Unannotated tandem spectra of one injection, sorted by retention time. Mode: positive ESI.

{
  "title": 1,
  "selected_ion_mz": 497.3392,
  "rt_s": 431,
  "productMz": [89.065, 107.088, 121.065, 124.086, 133.092, 144.086, 177.119, 188.110, 240.121, 241.226, 251.087, 472.322, 472.812, 477.319, 494.329, 494.833, 495.309, 497.339],
  "h": [0.022, 0.014, 0.014, 0.014, 0.044, 0.018, 0.021, 0.013, 0.016, 0.017, 0.022, 0.021, 0.013, 0.022, 0.138, 0.134, 0.100, 1.000]
}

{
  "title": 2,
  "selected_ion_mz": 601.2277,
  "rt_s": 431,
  "productMz": [89.064, 105.037, 121.067, 133.091, 171.047, 177.121, 233.088, 234.090, 261.120, 365.150, 381.110, 382.114, 409.142, 421.143, 479.187, 480.188, 599.378, 601.228],
  "h": [0.010, 0.007, 0.006, 0.019, 0.006, 0.007, 0.153, 0.019, 0.016, 0.012, 0.187, 0.052, 0.006, 0.007, 0.113, 0.033, 0.014, 1.000]
}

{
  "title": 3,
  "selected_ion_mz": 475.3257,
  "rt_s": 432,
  "productMz": [89.064, 133.091, 207.058, 277.104, 381.334, 427.333, 450.297, 472.317, 472.818, 473.364, 475.326],
  "h": [0.033, 0.042, 0.020, 0.018, 0.018, 0.023, 0.019, 0.211, 0.142, 0.801, 1.000]
}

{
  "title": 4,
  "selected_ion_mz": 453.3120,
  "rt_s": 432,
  "productMz": [89.064, 133.090, 172.946, 177.130, 251.064, 251.090, 277.107, 301.220, 428.289, 433.306, 450.303, 450.801, 451.305, 451.808, 453.311],
  "h": [0.049, 0.071, 0.023, 0.028, 0.047, 0.039, 0.034, 0.025, 0.031, 0.030, 0.332, 0.279, 0.119, 0.026, 1.000]
}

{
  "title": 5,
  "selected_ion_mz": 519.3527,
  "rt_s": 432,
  "productMz": [89.063, 133.091, 144.083, 177.119, 375.205, 516.344, 516.845, 517.392, 519.352],
  "h": [0.023, 0.047, 0.020, 0.025, 0.017, 0.071, 0.091, 0.708, 1.000]
}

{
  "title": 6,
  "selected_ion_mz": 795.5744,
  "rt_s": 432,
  "productMz": [133.092, 793.515, 793.558, 794.004, 795.575],
  "h": [0.005, 0.015, 0.016, 0.010, 1.000]
}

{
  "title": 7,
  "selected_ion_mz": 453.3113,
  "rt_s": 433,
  "productMz": [85.069, 89.064, 105.037, 133.091, 135.120, 149.068, 149.140, 207.059, 251.085, 277.105, 409.191, 415.296, 428.286, 450.302, 450.802, 451.304, 451.809, 453.310],
  "h": [0.019, 0.031, 0.018, 0.055, 0.017, 0.026, 0.018, 0.031, 0.055, 0.036, 0.019, 0.018, 0.023, 0.307, 0.155, 0.087, 0.033, 1.000]
}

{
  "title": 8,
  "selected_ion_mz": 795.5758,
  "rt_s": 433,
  "productMz": [133.091, 792.501, 793.504, 793.557, 794.011, 795.575],
  "h": [0.009, 0.006, 0.013, 0.015, 0.006, 1.000]
}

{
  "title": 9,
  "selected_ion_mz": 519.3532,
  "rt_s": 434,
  "productMz": [89.064, 133.090, 177.119, 516.344, 516.845, 517.391, 517.849, 519.353],
  "h": [0.022, 0.042, 0.020, 0.108, 0.062, 0.552, 0.016, 1.000]
}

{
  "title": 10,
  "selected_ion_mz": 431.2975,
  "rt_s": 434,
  "productMz": [89.064, 133.091, 207.059, 251.089, 303.121, 406.273, 428.289, 428.788, 429.244, 429.335, 431.298],
  "h": [0.048, 0.038, 0.028, 0.050, 0.024, 0.029, 0.277, 0.206, 0.032, 1.000, 0.526]
}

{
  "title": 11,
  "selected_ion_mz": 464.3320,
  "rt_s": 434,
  "productMz": [89.064, 133.090, 156.083, 177.118, 186.097, 283.189, 318.220, 333.205, 337.183, 377.211, 415.201, 433.203, 439.775, 451.213, 462.307, 464.326],
  "h": [0.127, 0.297, 0.096, 0.105, 0.062, 0.130, 0.052, 0.054, 0.058, 0.087, 0.081, 0.085, 0.050, 0.059, 0.063, 1.000]
}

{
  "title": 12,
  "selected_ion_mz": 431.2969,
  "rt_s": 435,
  "productMz": [89.063, 105.036, 107.088, 109.104, 133.086, 163.034, 205.099, 207.061, 233.083, 251.085, 277.103, 371.200, 406.270, 428.289, 428.790, 429.334, 429.796, 431.296],
  "h": [0.045, 0.022, 0.026, 0.035, 0.050, 0.032, 0.032, 0.035, 0.039, 0.056, 0.033, 0.032, 0.039, 0.284, 0.264, 1.000, 0.045, 0.368]
}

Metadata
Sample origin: Homo sapiens
Instrument: maXis
Study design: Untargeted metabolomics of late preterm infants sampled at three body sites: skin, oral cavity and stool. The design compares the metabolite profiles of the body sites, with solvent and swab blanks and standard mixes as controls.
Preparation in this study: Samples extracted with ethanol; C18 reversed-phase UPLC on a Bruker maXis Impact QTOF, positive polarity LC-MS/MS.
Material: skin swab
Clinical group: healthy late preterm infant
Method: C18 RP-UPLC maXis Impact positive mode
Keywords: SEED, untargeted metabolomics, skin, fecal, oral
